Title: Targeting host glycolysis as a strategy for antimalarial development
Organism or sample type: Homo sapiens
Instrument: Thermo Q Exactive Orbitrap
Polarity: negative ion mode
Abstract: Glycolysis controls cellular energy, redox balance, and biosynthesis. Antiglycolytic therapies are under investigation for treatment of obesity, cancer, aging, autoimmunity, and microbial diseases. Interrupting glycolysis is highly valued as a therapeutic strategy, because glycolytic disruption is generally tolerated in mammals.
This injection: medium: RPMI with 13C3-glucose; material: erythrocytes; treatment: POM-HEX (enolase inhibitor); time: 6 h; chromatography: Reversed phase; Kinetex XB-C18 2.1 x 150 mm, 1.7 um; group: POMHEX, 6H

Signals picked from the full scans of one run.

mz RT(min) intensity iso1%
216.928 1.46 6.0e4 -
276.936 1.46 5.8e4 -
258.083 1.46 3.9e4 -
214.918 1.46 3.1e4 -
84.989 1.46 2.8e4 -
157.034 1.46 2.5e4 -
274.096 1.46 2.3e4 -
162.102 1.46 1.4e4 -
201.025 1.47 3.9e6 10
94.979 1.47 1.2e6 -
187.009 1.47 6.3e5 -
159.014 1.47 3.1e5 12
178.959 1.47 1.6e5 13
189.006 1.47 9.4e4 -
238.981 1.47 8.7e4 -
188.009 1.47 6.5e4 -
144.998 1.47 4.9e4 -
232.902 1.47 4.9e4 -
343.037 1.47 4.9e4 -
198.944 1.47 4.3e4 -
160.934 1.47 4.0e4 -
347.039 1.47 4.0e4 32
154.914 1.47 3.1e4 -
301.026 1.47 2.7e4 -
305.068 1.47 2.6e4 -
359.014 1.47 2.3e4 -
303.112 1.47 1.9e4 -
164.943 1.47 1.9e4 -
96.965 1.47 1.9e4 -
611.144 1.47 1.8e4 -
230.088 1.47 1.8e4 -
198.917 1.47 1.6e4 -
118.979 1.47 1.5e4 -
240.076 1.47 1.4e4 -
310.055 1.47 1.3e4 -
176.935 1.48 4.1e4 -
117.003 1.48 3.9e4 -
206.981 1.48 2.9e4 -
174.946 1.48 2.3e4 -
118.950 1.48 1.8e4 -
224.965 1.48 1.8e4 -
214.905 1.48 1.6e4 -
335.975 1.48 1.3e4 -
258.953 1.48 1.3e4 -
150.946 1.48 1.2e4 -
221.998 1.48 1.1e4 -
292.914 1.48 1.1e4 -
248.960 1.48 1.0e4 -
240.978 1.49 1.6e4 -
78.957 1.51 5.1e5 -
346.055 1.51 5.1e4 -
349.046 1.51 2.9e4 -
254.958 1.51 2.5e4 -
116.958 1.51 1.4e4 -
60.016 1.52 1.7e6 -
63.961 1.52 1.4e6 -
134.893 1.52 1.0e6 -
178.910 1.52 2.8e5 -
80.980 1.52 1.8e5 -
96.958 1.52 1.7e5 -
220.997 1.52 1.1e5 -
117.995 1.52 1.1e5 -
65.957 1.52 7.3e4 -
80.963 1.52 6.6e4 -
236.992 1.52 5.8e4 -
213.907 1.52 4.8e4 -
79.988 1.52 4.3e4 -
109.990 1.52 3.5e4 -
95.951 1.52 3.4e4 -
163.886 1.52 3.2e4 -
105.018 1.52 3.2e4 -
119.974 1.52 3.1e4 -
79.984 1.52 3.0e4 -
95.979 1.52 2.9e4 -
118.978 1.52 2.9e4 -
240.969 1.52 2.7e4 -
125.961 1.52 2.6e4 -
174.001 1.52 2.6e4 -
152.001 1.52 2.5e4 -
210.900 1.52 2.5e4 -
135.969 1.52 2.2e4 -
150.888 1.52 2.2e4 -
136.006 1.52 2.2e4 -
112.953 1.52 2.0e4 -
121.990 1.52 2.0e4 -
94.982 1.52 1.9e4 -
194.937 1.52 1.9e4 -
176.915 1.52 1.8e4 -
255.945 1.52 1.7e4 -
222.994 1.52 1.6e4 -
118.991 1.52 1.5e4 -
125.949 1.52 1.5e4 -
180.906 1.52 1.2e4 -
168.919 1.52 1.1e4 -
216.853 1.53 1.1e5 -
93.971 1.53 4.4e4 -
179.910 1.53 3.2e4 -
217.853 1.53 2.9e4 -
254.948 1.53 1.8e4 -
114.948 1.53 1.4e4 -
189.978 1.53 1.2e4 -
116.931 1.53 1.0e4 -
94.979 1.54 2.9e6 1
60.016 1.57 1.4e6 -
83.023 1.57 9.4e5 -
288.076 1.57 2.6e4 -
159.938 1.57 2.3e4 -
116.927 1.58 1.7e6 -
180.065 1.58 4.6e5 9
158.938 1.58 1.3e5 -
133.013 1.58 3.0e4 -
134.895 1.58 2.7e4 -
130.081 1.58 2.7e4 -
196.894 1.58 2.7e4 -
307.047 1.58 2.6e4 -
306.049 1.58 2.0e4 -
196.060 1.58 1.9e4 -
354.061 1.58 1.4e4 -
214.858 1.58 1.3e4 -
278.043 1.58 1.3e4 -
230.088 1.58 1.3e4 -
236.948 1.58 1.0e4 -
553.664 1.58 9.9e3 -
212.910 1.60 3.5e4 -
130.082 1.60 2.1e4 -
156.998 1.60 1.6e4 -
146.081 1.60 1.3e4 -
262.069 1.60 1.3e4 -
163.039 1.60 1.2e4 -
138.889 1.60 1.1e4 -
60.015 1.61 1.7e6 -
68.012 1.61 1.3e6 -
136.050 1.61 5.9e4 -
373.209 1.61 1.3e4 -
96.968 1.63 1.3e6 -
143.020 1.63 8.7e3 -
161.011 1.65 1.6e4 -
85.003 1.66 7.4e5 -
91.028 1.66 7.8e4 -
136.050 1.66 7.7e4 -
165.066 1.66 9.3e3 -
199.133 1.67 9.2e3 -
134.060 1.69 1.0e4 -
125.927 1.69 8.7e3 -
83.023 1.73 1.1e6 -
178.050 1.74 3.3e4 -
136.050 1.77 8.3e4 -
134.895 1.77 2.0e4 -
348.043 1.77 8.8e3 -
68.012 1.78 1.3e6 -
219.007 1.78 1.2e4 -
115.002 1.78 1.0e4 -
83.023 1.83 9.8e5 -
60.018 1.83 2.2e4 -
194.960 1.83 1.2e4 -
138.055 1.85 1.6e5 8
182.045 1.85 1.1e4 -
175.995 1.85 1.1e4 -
83.023 1.86 1.1e6 -
85.003 1.86 7.3e5 -
86.023 1.86 2.9e5 -
74.023 1.86 2.2e5 -
75.007 1.87 6.9e5 -
136.050 1.87 8.1e4 -
60.015 1.91 1.3e6 -
74.023 1.91 2.2e5 -
68.013 1.93 1.3e6 -
83.023 1.93 1.0e6 -
136.050 1.93 8.2e4 -
102.062 1.93 1.1e4 -
89.023 1.94 5.7e5 -
233.866 1.94 9.9e3 -
60.016 1.97 1.1e6 -
136.050 1.98 8.7e4 -
60.015 1.99 1.3e6 -
68.012 2.02 1.3e6 -
75.007 2.02 6.9e5 -
72.991 2.02 4.1e5 -
92.024 2.02 2.3e5 -
235.978 2.02 4.3e4 -
134.895 2.02 1.7e4 -
194.056 2.04 9.1e3 -
237.973 2.05 9.7e3 -
60.016 2.06 1.2e6 -
190.053 2.06 9.8e3 -
98.042 2.08 9.5e3 -
155.070 2.08 9.1e3 -
60.016 2.09 1.3e6 -
83.023 2.09 9.9e5 -
60.015 2.13 1.3e6 -
68.012 2.13 1.3e6 -
74.023 2.13 2.0e5 3
136.050 2.13 8.5e4 -
210.060 2.14 9.6e3 -
60.016 2.15 1.2e6 -
60.015 2.18 1.3e6 -
68.012 2.18 1.3e6 -
116.927 2.18 9.5e5 -
75.007 2.18 7.0e5 -
96.968 2.18 5.4e5 -
